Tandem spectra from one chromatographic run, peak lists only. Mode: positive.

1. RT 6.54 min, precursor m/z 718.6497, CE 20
57.034;0.21
59.050;1.00
87.045;0.15
99.081;0.09
101.096;0.13
108.086;0.09
115.076;0.25
117.091;0.52
157.123;0.09
175.133;0.37
184.073;0.77
185.077;0.09
233.175;0.29
577.518;0.49

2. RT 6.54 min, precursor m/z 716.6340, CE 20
57.034;0.08
59.050;0.54
87.045;0.08
89.060;0.13
99.081;0.08
101.060;0.48
115.076;0.08
117.091;0.33
133.086;0.12
175.133;0.19
177.112;0.10
184.073;0.14
233.175;0.11
575.503;1.00

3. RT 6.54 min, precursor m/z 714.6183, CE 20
57.034;0.16
59.050;1.00
87.045;0.09
101.060;0.09
115.076;0.18
117.091;0.37
133.085;0.09
157.121;0.13
175.133;0.31
184.073;0.19
233.175;0.26
283.263;0.12
460.383;0.10
634.429;0.10

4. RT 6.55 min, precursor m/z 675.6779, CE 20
57.034;0.04
59.050;0.35
115.076;0.05
117.091;0.22
175.133;0.15
233.175;0.07
507.269;0.09
563.328;0.78
619.391;1.00

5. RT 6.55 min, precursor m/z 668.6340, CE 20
57.034;0.20
59.050;1.00
87.045;0.15
115.076;0.17
117.091;0.45
133.086;0.10
137.107;0.12
175.132;0.28
199.133;0.27
215.127;0.10
233.175;0.21
283.263;0.47
311.295;0.50
428.002;0.09

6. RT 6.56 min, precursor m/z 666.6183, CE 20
59.050;0.40
115.076;0.05
117.091;0.21
175.133;0.12
233.175;0.07
496.272;0.11
497.272;0.29
498.276;0.31
552.332;0.11
553.335;0.57
554.338;0.98
609.397;0.24
610.401;1.00

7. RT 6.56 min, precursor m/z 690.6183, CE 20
57.034;0.19
59.050;1.00
73.029;0.08
87.045;0.15
99.081;0.08
101.097;0.07
108.086;0.11
115.076;0.18
117.091;0.65
171.138;0.16
175.133;0.41
184.073;0.38
233.174;0.25
411.355;0.07

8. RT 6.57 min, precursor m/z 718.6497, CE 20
57.034;0.21
59.050;1.00
71.073;0.27
87.045;0.09
99.081;0.11
101.096;0.11
108.086;0.13
115.076;0.20
117.091;0.50
157.122;0.09
175.133;0.31
184.073;0.76
233.175;0.26
577.519;0.58

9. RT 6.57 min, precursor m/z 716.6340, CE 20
57.034;0.10
59.050;0.87
87.044;0.10
89.060;0.14
101.060;0.69
103.076;0.10
115.075;0.10
117.091;0.47
133.086;0.18
175.133;0.28
177.112;0.11
184.074;0.25
233.175;0.25
575.504;1.00

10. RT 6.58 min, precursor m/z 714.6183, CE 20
57.034;0.23
59.050;1.00
87.045;0.09
101.060;0.19
101.096;0.18
115.076;0.29
117.091;0.65
175.133;0.41
184.073;0.33
233.174;0.17
291.216;0.12
339.191;0.11
440.382;0.14
586.488;0.09

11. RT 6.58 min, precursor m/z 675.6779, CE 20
57.034;0.06
59.050;0.58
87.045;0.05
115.076;0.10
117.091;0.41
175.133;0.21
184.073;0.09
233.175;0.14
291.217;0.05
507.265;0.09
563.329;0.77
619.391;1.00

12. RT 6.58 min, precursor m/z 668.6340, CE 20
57.035;0.15
59.050;1.00
87.044;0.19
99.081;0.13
108.086;0.15
115.076;0.16
117.091;0.54
175.133;0.37
199.133;0.23
215.127;0.20
233.174;0.28
283.263;0.55
311.295;0.58
409.331;0.14

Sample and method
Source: Homo sapiens
Acquired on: Thermo Q Exactive Plus Orbitrap
This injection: clinical group: obese; material: adipose tissue; depot location: Subcutaneous
Data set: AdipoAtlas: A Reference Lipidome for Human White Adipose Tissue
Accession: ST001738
